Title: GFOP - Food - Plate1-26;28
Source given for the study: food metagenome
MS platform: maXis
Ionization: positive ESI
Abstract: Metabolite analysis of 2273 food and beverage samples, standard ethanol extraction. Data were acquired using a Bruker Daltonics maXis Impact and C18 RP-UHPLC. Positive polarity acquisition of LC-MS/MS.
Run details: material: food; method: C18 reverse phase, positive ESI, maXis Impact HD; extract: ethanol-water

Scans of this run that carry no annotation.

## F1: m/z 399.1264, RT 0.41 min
strong (>30%): 399.1259
medium (5-30%): 121.0660 147.0450 194.1146 203.0502 222.1119 381.1163
weak (<5%): 132.0956 242.1751

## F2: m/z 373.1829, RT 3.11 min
strong (>30%): 163.0396
medium (5-30%): 117.0335 125.0608 135.0433 145.0285 164.0431 191.1449 329.1583 371.1694 373.1825

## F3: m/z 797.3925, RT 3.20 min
strong (>30%): 409.1838 411.1991
medium (5-30%): 410.1869 412.2033
weak (<5%): 209.1537 407.1825 408.1899 409.1141 413.2058

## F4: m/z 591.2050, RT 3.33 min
strong (>30%): 429.1543 591.2042
medium (5-30%): 205.0477 325.0733 379.0808 409.0885 421.0912 439.0987 457.1140 481.1159

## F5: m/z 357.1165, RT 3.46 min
strong (>30%): 147.0446
medium (5-30%): 119.0479 148.0452 179.1069
weak (<5%): 91.0554 197.1179

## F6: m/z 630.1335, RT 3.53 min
strong (>30%): 329.0666 403.0345 421.0461 431.0958 449.1066 529.0671 547.0764
medium (5-30%): 330.0668 413.0839 451.0537

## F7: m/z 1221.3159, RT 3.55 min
strong (>30%): 449.1085 611.1613
medium (5-30%): 287.0555 329.0657 450.1117 612.1644 613.1672
weak (<5%): 431.0975 491.1197

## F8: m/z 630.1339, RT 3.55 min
strong (>30%): 329.0653 403.0341 421.0456 449.1100 471.0895 529.0665 547.0760
medium (5-30%): 330.0678 431.0963 451.0641

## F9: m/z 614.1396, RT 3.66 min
strong (>30%): 287.0557 313.0702 329.0658 387.0392 405.0502 431.0990 433.1151 449.1077 450.1113 531.0825

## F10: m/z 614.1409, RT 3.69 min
strong (>30%): 329.0660 413.0880 431.0990 449.1085
medium (5-30%): 287.0547 299.0536 330.0690 353.0655 450.1112 453.1724

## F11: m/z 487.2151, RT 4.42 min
strong (>30%): 487.2175
medium (5-30%): 207.0647 325.1684 443.2242 485.2530
weak (<5%): 145.1006 485.2072

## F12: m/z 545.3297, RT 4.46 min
strong (>30%): 545.3290
weak (<5%): 411.1675 453.1852 542.3043 543.3146

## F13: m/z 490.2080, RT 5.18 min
strong (>30%): 297.1490 298.1530 472.1968
medium (5-30%): 315.1608 408.1810 409.1836 426.1890 427.1898 473.1990 490.2092

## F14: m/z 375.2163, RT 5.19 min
strong (>30%): 219.1021 275.1291
medium (5-30%): 81.0700 163.0765 219.0732 220.1057 247.1322 276.1318 301.1382 357.2082

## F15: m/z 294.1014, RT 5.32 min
strong (>30%): 137.0598 151.0752 179.0010 197.0122 215.0234
medium (5-30%): 119.0497 138.0654 160.9913 198.0160 275.1277

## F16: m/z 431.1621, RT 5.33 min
strong (>30%): 137.0583 151.0760 197.0112 275.1281 316.0614 331.0853 334.0731 349.0938
medium (5-30%): 215.0227 276.1271

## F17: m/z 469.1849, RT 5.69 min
strong (>30%): 313.0710
medium (5-30%): 314.0746 325.0732 369.0944
weak (<5%): 433.1469 453.1917

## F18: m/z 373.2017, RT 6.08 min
strong (>30%): 219.1026 337.1804 355.1925
medium (5-30%): 207.1057 275.1285 297.1487 338.1841 339.1962 356.1934 357.2052

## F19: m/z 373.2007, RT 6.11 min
strong (>30%): 219.1024 337.1799 355.1929
medium (5-30%): 220.1073 241.0900 275.1292 297.1516 301.1421 313.1815 339.1945

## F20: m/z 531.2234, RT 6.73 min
strong (>30%): 339.1961 513.2120 514.2145
medium (5-30%): 323.1595 337.1806 338.1877 340.2007 495.2076 515.2147
weak (<5%): 471.1609

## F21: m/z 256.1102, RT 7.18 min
strong (>30%): 200.0465
medium (5-30%): 144.0566 145.0641 172.0514 173.0588 174.0679 185.0598 199.0770 201.0521 210.0685

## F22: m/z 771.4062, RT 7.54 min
strong (>30%): 361.1764 379.1880 397.1985
medium (5-30%): 339.1911 362.1821 380.1932 381.1886 398.2006 399.2007
weak (<5%): 415.2108

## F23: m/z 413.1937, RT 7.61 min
strong (>30%): 245.0811 395.1848
medium (5-30%): 133.0998 151.1130 377.1731 395.1354 396.1866 397.1896
weak (<5%): 349.1869 395.1014

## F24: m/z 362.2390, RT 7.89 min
strong (>30%): 219.1021
medium (5-30%): 220.1058 343.2251 344.2329
weak (<5%): 163.0408 221.1153 237.1152

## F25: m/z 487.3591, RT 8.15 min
strong (>30%): 487.3624
weak (<5%): 387.1513

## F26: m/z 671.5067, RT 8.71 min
strong (>30%): 341.2113
medium (5-30%): 273.2214 342.2148 359.2224 653.4958 654.5005
weak (<5%): 219.1025 343.2195 360.2264 671.5077

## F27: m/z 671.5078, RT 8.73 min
strong (>30%): 341.2116
medium (5-30%): 219.1019 273.2233 342.2148 359.2219 653.4948 654.5004
weak (<5%): 285.1451 360.2264 575.5083

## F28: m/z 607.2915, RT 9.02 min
strong (>30%): 607.2928
medium (5-30%): 533.2523 534.2481 535.2719
weak (<5%): 604.5431

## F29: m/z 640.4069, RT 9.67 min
strong (>30%): 640.4100
medium (5-30%): 171.0110 617.4032
weak (<5%): 87.0404

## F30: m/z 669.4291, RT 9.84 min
strong (>30%): 669.4304
medium (5-30%): 313.2731 573.4857 575.4999 622.0214 646.4431 646.9388 667.4034

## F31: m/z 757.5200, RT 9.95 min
strong (>30%): 757.5172
medium (5-30%): 184.0730 629.5576 755.4459
weak (<5%): 337.1688 373.1984 505.3366 575.5037 629.4437 631.5701

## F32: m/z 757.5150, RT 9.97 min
strong (>30%): 184.0730 757.5184
medium (5-30%): 575.5084 629.5438 631.5635 754.5499 755.4529
weak (<5%): 148.9913 373.2018 389.2519

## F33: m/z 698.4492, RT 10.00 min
strong (>30%): 573.4880 575.5031 698.4516
medium (5-30%): 183.0423 263.2379 313.2728 337.2768 574.4881 576.5086 577.5200

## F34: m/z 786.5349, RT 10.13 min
strong (>30%): 184.0743 645.5815 786.5405
medium (5-30%): 185.0771 337.1700 603.5311 646.5844
weak (<5%): 263.2365 337.2731 647.5768

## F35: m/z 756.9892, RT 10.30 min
strong (>30%): 756.9943
medium (5-30%): 148.9973 184.0726 377.1716 395.1852 396.1861 627.5272 629.5455 733.4961 755.4509

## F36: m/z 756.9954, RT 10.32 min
strong (>30%): 756.9955
medium (5-30%): 184.0716 395.1837 575.5085 629.5545 733.4861 755.4595
weak (<5%): 148.9976 627.5242 733.9997

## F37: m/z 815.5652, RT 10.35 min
strong (>30%): 671.5970 672.5992 815.5605
medium (5-30%): 184.0717 337.1017 673.6046
weak (<5%): 411.3821 632.5648 737.5039 812.6241

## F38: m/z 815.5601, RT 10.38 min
strong (>30%): 671.5972 672.5998 815.5585
medium (5-30%): 184.0744 673.6003
weak (<5%): 337.1055 411.3849 505.3348 631.5631 812.6318

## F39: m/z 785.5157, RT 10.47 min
strong (>30%): 785.5129
medium (5-30%): 184.0729 603.5353 645.5831 646.5880
weak (<5%): 200.1216 337.1622 475.2879 533.3280 762.4965

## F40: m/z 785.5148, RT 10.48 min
strong (>30%): 184.0738 785.5122
medium (5-30%): 603.5346 645.5798 646.5859
weak (<5%): 87.0450 337.1708 417.2496 762.5088 763.0156

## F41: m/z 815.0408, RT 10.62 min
strong (>30%): 815.0364
medium (5-30%): 671.5987 672.5981
weak (<5%): 87.0434 184.0750 533.3334 591.3721 649.4009 673.6088 791.5432

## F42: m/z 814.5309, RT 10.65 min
strong (>30%): 814.5336
medium (5-30%): 671.5961 672.5996
weak (<5%): 184.0748 533.3318 591.3693 649.4235 765.4907 791.5117 812.5531

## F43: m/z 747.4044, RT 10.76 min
strong (>30%): 363.1928
medium (5-30%): 148.9977 364.1994 603.5358 625.5148
weak (<5%): 365.2039 381.2026 467.2534 604.5380 745.4777

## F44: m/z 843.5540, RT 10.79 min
strong (>30%): 843.5557
medium (5-30%): 591.3766
weak (<5%): 417.2554 475.2970 476.2924 533.3295 649.4084 765.4968 841.0823 841.5631

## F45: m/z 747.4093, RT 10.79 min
strong (>30%): 148.9960 363.1933
medium (5-30%): 364.1977 575.5004 601.5308 603.5345 604.5379 625.5211 745.4770
weak (<5%): 381.2037

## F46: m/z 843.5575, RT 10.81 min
strong (>30%): 843.5549
medium (5-30%): 87.0443 417.2439
weak (<5%): 200.1239 475.2939 533.3320 591.3688 649.4178 707.4636 821.0507

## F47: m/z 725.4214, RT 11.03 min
strong (>30%): 341.2118
medium (5-30%): 148.9968 219.1001 342.2152 575.5015 597.4855 599.5027 603.5320 604.5350 723.4920

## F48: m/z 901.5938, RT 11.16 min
strong (>30%): 901.5957
medium (5-30%): 200.1210 475.2913 533.3265 591.3729 899.6219
weak (<5%): 417.2428 649.4103 765.4898 899.1196

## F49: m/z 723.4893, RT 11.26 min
strong (>30%): 148.9962 341.2108 597.4891 598.4932 599.5040 723.4893
medium (5-30%): 575.5001 577.5211 595.4675 721.4839

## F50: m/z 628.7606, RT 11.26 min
strong (>30%): 628.7577
weak (<5%): 438.2865 447.2910

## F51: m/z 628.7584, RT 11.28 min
strong (>30%): 628.7551
medium (5-30%): 563.3749
weak (<5%): 380.2508

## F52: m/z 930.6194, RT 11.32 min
strong (>30%): 930.6162
medium (5-30%): 649.4099 928.6500
weak (<5%): 475.2906 533.3361 591.3732 707.4686 765.4932 823.5240 928.1460

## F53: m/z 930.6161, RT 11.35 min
strong (>30%): 930.6187
weak (<5%): 258.1645 417.2451 476.2893 591.3772 649.4050 707.4505 765.4915 823.5284 928.6370

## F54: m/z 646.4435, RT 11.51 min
strong (>30%): 337.1061 438.2820 447.2954 467.3095 505.3355 612.4156 632.4185
medium (5-30%): 342.2242 563.3782 591.3837

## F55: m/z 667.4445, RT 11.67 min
strong (>30%): 667.4432
weak (<5%): 452.2737 646.4254 651.4402

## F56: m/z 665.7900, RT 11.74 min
strong (>30%): 417.2416 438.7896 452.2844 467.8077 591.3666 621.4167 632.0833 651.4347 651.7654 652.1060

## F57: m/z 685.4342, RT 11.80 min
strong (>30%): 685.4360
weak (<5%): 683.4230

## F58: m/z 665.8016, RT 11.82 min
strong (>30%): 495.2668 496.2737 551.3280 552.3326 607.3923
medium (5-30%): 383.1393 439.2027 496.3310 608.3851 663.4528

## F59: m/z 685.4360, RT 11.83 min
strong (>30%): 685.4354
weak (<5%): 609.3983

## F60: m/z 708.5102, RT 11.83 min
strong (>30%): 495.2657 551.3275 552.3316 607.3917 608.3975 663.4518 664.4568
medium (5-30%): 439.2056 496.2730 665.4669
